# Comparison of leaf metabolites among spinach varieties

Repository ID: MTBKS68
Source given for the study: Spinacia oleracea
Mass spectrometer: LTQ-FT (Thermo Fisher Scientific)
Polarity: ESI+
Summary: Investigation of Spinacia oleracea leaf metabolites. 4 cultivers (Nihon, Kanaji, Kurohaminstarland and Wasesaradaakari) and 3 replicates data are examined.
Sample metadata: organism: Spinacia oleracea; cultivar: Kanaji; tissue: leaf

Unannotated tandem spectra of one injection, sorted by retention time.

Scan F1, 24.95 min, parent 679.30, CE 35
strong (>30%): 647.13
medium (5-30%): 401.07 464.24 490.11 507.88 522.12 603.23 611.23 629.12 643.23

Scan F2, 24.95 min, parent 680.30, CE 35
strong (>30%): 648.11
medium (5-30%): 465.25 491.09 509.03 522.15 523.10 612.31 630.18 644.19
weak (<5%): 464.13

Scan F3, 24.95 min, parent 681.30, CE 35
strong (>30%): 649.17
medium (5-30%): 465.21 466.30 492.08 510.08 523.15 524.12 631.21 645.22 648.38

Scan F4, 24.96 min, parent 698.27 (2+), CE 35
strong (>30%): 647.22 679.17 682.17 717.14
medium (5-30%): 522.13 625.21 657.13 685.10
weak (<5%): 643.15 666.35

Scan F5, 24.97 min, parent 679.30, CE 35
strong (>30%): 647.18
medium (5-30%): 464.22 490.21 507.98 522.17 611.24 629.24 643.03
weak (<5%): 401.15 603.10

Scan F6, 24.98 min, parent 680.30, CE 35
strong (>30%): 648.11
medium (5-30%): 464.15 465.23 491.21 509.09 522.15 523.12 612.28 630.10 644.14

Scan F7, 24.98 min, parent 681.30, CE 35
strong (>30%): 649.19
medium (5-30%): 465.18 466.21 492.11 523.32 524.25 613.13 631.15 645.11 648.24

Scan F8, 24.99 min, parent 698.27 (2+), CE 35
strong (>30%): 679.15 682.19 717.22
medium (5-30%): 522.06 625.14 647.15 657.12 685.26
weak (<5%): 680.15 682.84

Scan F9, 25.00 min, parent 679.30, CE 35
strong (>30%): 647.16
medium (5-30%): 401.23 464.19 490.22 508.09 522.19 603.20 611.14 629.18 643.18

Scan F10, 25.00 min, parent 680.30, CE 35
strong (>30%): 648.08
medium (5-30%): 465.20 490.27 491.24 508.96 522.14 523.13 612.14 630.10 644.16

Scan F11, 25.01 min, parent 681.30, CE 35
strong (>30%): 649.12
medium (5-30%): 465.40 466.22 491.14 492.13 523.09 524.17 613.12 631.27 645.23

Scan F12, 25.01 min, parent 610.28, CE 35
strong (>30%): 397.17 398.21 448.15 449.17 578.30
medium (5-30%): 195.19 366.18 436.23 437.18 577.13

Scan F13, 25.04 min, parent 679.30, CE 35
strong (>30%): 522.19 647.18
medium (5-30%): 401.16 464.13 490.12 508.17 603.14 611.24 629.18 643.11

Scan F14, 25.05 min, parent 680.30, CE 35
strong (>30%): 648.25
medium (5-30%): 465.27 491.20 509.07 522.20 523.22 612.13 630.26 644.06 647.52

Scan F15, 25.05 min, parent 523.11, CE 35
strong (>30%): 347.11 361.06

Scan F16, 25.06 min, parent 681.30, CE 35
strong (>30%): 649.21
medium (5-30%): 465.17 466.19 492.18 509.57 523.19 524.16 613.20 631.28 648.55

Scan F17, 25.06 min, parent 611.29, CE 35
strong (>30%): 397.18 398.21 399.20 449.19 450.24 579.22
medium (5-30%): 195.16 437.08 438.13 448.17

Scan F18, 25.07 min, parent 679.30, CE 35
strong (>30%): 522.11 647.25
medium (5-30%): 401.12 464.21 490.16 507.94 603.26 611.23 629.10 643.07

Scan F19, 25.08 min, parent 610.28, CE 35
strong (>30%): 397.21 398.22 448.24 449.20 578.31
medium (5-30%): 195.14 366.17 436.19 437.18 577.28

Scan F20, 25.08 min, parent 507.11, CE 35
strong (>30%): 331.07

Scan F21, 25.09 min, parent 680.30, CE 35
strong (>30%): 648.09
medium (5-30%): 464.15 465.26 491.14 509.07 522.24 523.16 612.13 630.24 644.18

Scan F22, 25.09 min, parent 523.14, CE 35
strong (>30%): 347.10 361.13

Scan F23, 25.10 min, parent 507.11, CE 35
strong (>30%): 331.08

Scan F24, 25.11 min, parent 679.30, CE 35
strong (>30%): 522.15 647.26
medium (5-30%): 401.11 464.22 490.13 507.95 611.18 629.11 643.22
weak (<5%): 603.24

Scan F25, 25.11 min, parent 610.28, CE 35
strong (>30%): 397.22 398.27 448.19 449.18 578.27
medium (5-30%): 195.10 366.18 369.23 436.19 437.26

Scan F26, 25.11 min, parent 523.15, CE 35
strong (>30%): 347.13 361.11

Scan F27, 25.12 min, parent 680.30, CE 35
strong (>30%): 648.20
medium (5-30%): 465.15 491.17 508.71 522.27 523.19 612.14 630.27 644.05 647.54

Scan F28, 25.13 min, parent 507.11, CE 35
strong (>30%): 331.04

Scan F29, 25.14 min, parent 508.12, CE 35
strong (>30%): 331.07 332.09

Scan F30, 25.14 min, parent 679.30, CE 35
strong (>30%): 522.08 647.13
medium (5-30%): 464.18 490.09 508.05 587.16 611.26 619.15 629.11 643.16

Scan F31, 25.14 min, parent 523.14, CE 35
strong (>30%): 347.08 361.06

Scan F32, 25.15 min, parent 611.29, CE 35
strong (>30%): 397.21 398.25 399.25 449.23 450.17 579.36
medium (5-30%): 195.15 236.24 438.32 448.22

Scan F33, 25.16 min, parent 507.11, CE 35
strong (>30%): 331.07

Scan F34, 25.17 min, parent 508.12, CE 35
strong (>30%): 331.19 332.14

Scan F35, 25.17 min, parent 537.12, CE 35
strong (>30%): 361.14

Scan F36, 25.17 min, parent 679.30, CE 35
strong (>30%): 522.17 647.18
medium (5-30%): 401.16 464.13 490.11 508.03 611.22 619.14 629.18 643.15

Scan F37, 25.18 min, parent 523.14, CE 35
strong (>30%): 347.08 361.09

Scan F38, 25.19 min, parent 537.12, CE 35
strong (>30%): 361.13

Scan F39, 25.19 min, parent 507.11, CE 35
strong (>30%): 331.09

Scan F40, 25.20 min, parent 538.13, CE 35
strong (>30%): 361.06 362.10

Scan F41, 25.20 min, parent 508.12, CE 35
strong (>30%): 331.08 332.09

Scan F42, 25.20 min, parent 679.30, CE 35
strong (>30%): 522.04 647.15
medium (5-30%): 464.24 490.10 508.02 587.20 611.18 629.18 643.09 661.18

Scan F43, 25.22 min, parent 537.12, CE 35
strong (>30%): 361.10

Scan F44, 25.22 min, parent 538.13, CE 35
strong (>30%): 361.14 362.10

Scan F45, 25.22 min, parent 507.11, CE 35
strong (>30%): 331.09

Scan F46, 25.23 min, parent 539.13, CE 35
strong (>30%): 361.08 362.11 363.11

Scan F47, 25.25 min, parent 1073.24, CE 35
strong (>30%): 339.43 651.64 1001.18 1055.37

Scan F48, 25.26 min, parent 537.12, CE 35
strong (>30%): 361.08

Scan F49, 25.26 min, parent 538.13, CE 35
strong (>30%): 361.13 362.14

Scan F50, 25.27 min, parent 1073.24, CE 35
strong (>30%): 829.82
medium (5-30%): 628.20

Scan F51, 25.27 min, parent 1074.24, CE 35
strong (>30%): 520.43 556.56 575.57 689.32 898.29 986.14
medium (5-30%): 724.32

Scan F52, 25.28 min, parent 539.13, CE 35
strong (>30%): 361.13 362.15 363.14

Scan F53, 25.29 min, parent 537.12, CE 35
strong (>30%): 361.09

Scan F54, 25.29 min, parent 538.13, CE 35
strong (>30%): 361.14 362.15

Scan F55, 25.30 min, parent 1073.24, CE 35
strong (>30%): 1055.73

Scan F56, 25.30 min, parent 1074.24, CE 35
strong (>30%): 883.39
medium (5-30%): 912.23

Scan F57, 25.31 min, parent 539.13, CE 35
strong (>30%): 361.15 362.12 363.10

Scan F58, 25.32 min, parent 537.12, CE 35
strong (>30%): 361.08

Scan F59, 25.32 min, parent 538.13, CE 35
strong (>30%): 361.07 362.10

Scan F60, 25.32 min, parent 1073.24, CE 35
strong (>30%): 690.83 800.21

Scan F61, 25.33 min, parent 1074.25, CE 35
strong (>30%): 587.27 639.01 910.67 1016.16

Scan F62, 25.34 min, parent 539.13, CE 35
strong (>30%): 361.10 362.11 363.14

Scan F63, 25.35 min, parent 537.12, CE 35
strong (>30%): 361.10

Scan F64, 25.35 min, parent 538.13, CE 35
strong (>30%): 361.13 362.23

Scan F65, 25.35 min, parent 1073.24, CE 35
strong (>30%): 831.04 1061.04

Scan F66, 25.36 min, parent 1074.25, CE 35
strong (>30%): 790.38 1055.61

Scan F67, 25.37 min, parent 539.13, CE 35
strong (>30%): 361.10 362.08 363.06

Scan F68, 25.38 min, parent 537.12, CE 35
strong (>30%): 361.14

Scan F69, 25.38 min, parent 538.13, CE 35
strong (>30%): 361.09 362.11

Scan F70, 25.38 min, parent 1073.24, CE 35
strong (>30%): 595.20 1054.88
medium (5-30%): 637.62 941.31 959.86

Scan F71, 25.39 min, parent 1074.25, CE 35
strong (>30%): 982.38 1049.32 1057.46
medium (5-30%): 722.53 1042.52 1046.70

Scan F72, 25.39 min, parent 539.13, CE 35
strong (>30%): 361.15 362.14 363.14

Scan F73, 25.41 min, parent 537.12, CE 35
strong (>30%): 361.09

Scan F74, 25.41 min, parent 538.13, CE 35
strong (>30%): 361.11 362.09

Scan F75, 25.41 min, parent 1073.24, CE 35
strong (>30%): 513.18 819.15 897.61 1015.82 1050.23

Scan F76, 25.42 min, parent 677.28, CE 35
strong (>30%): 641.53 643.53 645.37 650.86 659.19
medium (5-30%): 282.98 399.18 436.95 462.32 489.38

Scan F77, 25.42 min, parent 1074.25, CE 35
strong (>30%): 1040.94 1046.43 1056.48
medium (5-30%): 995.44 1050.19

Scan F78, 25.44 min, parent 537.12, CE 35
strong (>30%): 361.08

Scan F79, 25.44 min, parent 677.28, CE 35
strong (>30%): 627.44 645.21 659.06
medium (5-30%): 467.41 501.32 520.34 541.30 633.10 654.97 660.25

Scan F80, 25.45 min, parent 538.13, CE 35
strong (>30%): 361.16 362.13

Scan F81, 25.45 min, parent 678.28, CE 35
strong (>30%): 617.17 646.14 660.28 662.52
medium (5-30%): 456.05 531.59 574.89 597.10 663.70 666.61

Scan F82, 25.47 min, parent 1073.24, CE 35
strong (>30%): 800.02 1011.36 1023.20

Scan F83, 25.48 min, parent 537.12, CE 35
strong (>30%): 361.11

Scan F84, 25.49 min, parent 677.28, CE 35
strong (>30%): 641.27 645.17
medium (5-30%): 257.12 279.48 321.42 522.24 548.19 633.15 658.71 659.32

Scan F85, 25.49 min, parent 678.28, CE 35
strong (>30%): 646.51 660.14
medium (5-30%): 404.09 485.32 504.17 558.12 613.94 617.67 628.28 654.77

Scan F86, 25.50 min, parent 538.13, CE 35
strong (>30%): 361.14 362.13

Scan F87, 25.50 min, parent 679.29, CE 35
strong (>30%): 522.05 647.23
medium (5-30%): 401.18 464.16 490.18 507.91 629.11 635.24 643.04 661.22

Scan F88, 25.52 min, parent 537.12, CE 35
strong (>30%): 361.09

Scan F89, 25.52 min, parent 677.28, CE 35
strong (>30%): 645.28 659.20
medium (5-30%): 520.16 578.52 596.04 609.48 627.50 641.31 652.86 656.32

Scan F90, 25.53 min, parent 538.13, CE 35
strong (>30%): 361.08 362.06

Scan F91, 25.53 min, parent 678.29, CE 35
strong (>30%): 605.04 618.29 628.14 646.29 660.12
medium (5-30%): 487.00 642.30 653.07 655.28 664.13

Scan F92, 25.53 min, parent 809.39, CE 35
strong (>30%): 780.40 781.37 790.90
medium (5-30%): 631.73 680.23 723.30 752.34 792.38 795.39 797.03

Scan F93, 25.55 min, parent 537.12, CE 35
strong (>30%): 361.05

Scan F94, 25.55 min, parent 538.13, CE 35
strong (>30%): 361.13 362.14

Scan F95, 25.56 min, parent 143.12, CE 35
strong (>30%): 125.12
medium (5-30%): 122.14
weak (<5%): 97.25 102.16 115.16 122.84 131.28 134.03

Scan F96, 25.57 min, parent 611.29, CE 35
strong (>30%): 397.18 398.22 399.20 449.17 450.26 579.22
medium (5-30%): 195.15 366.18 438.20 448.13

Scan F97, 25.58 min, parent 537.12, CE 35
strong (>30%): 361.11

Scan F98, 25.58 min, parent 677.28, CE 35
strong (>30%): 627.10 645.27 659.14
medium (5-30%): 501.48 609.16 641.28 660.29
weak (<5%): 273.28 377.18 538.16

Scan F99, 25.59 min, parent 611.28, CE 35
strong (>30%): 397.21 398.19 399.28 449.18 450.17 579.25
medium (5-30%): 195.12 367.30 438.22 448.07

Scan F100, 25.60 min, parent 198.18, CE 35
strong (>30%): 69.27 81.29 83.30 93.27 95.32 97.27 107.26 111.30 121.28 180.21

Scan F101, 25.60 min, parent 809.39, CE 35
strong (>30%): 680.35 734.17 773.04 780.44 781.49 791.46
medium (5-30%): 697.37 743.13 766.13 792.36

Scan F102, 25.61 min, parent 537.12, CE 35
strong (>30%): 361.10

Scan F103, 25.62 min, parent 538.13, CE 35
strong (>30%): 361.17 362.13

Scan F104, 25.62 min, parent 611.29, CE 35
strong (>30%): 397.18 398.18 399.21 449.19 450.25 579.31
medium (5-30%): 195.15 367.36 438.17 448.18

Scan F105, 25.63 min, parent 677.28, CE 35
strong (>30%): 627.13 645.23 659.00
medium (5-30%): 303.09 519.95 605.51 641.19 651.73
weak (<5%): 531.11 572.27

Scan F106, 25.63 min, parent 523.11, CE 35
strong (>30%): 347.06
weak (<5%): 361.13

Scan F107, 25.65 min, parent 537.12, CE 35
strong (>30%): 361.11

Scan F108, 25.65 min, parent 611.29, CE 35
strong (>30%): 397.24 398.23 399.18 449.29 450.28 579.37
medium (5-30%): 195.13 196.17 438.20 448.30

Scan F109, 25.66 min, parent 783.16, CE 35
strong (>30%): 359.13
medium (5-30%): 344.11
weak (<5%): 343.14 606.96

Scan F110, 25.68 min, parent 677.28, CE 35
strong (>30%): 627.13 645.24 659.18
medium (5-30%): 317.56 327.80 488.13 576.62 586.91 639.13 654.09

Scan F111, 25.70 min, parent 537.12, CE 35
strong (>30%): 361.07

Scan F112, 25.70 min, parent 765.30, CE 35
strong (>30%): 608.21 729.13 733.19
medium (5-30%): 550.22 576.17 697.23 705.13 715.09 747.05
weak (<5%): 673.10

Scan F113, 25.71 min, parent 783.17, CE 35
strong (>30%): 359.11
medium (5-30%): 344.09 607.05
weak (<5%): 342.96

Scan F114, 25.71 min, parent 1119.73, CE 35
strong (>30%): 924.97 926.01 1090.81 1094.12
medium (5-30%): 483.25 599.36 765.56 927.08 989.13 1029.01

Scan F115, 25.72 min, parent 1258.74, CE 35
strong (>30%): 611.82 776.88 938.01 1059.94 1171.38 1172.99

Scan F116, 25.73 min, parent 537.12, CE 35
strong (>30%): 361.08
weak (<5%): 347.08

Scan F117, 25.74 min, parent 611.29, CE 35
strong (>30%): 397.35 398.33 399.25 449.20 450.17 579.24
medium (5-30%): 195.22 367.30 437.13 448.18

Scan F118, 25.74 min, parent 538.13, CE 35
strong (>30%): 361.14 362.14
medium (5-30%): 348.25
weak (<5%): 347.09
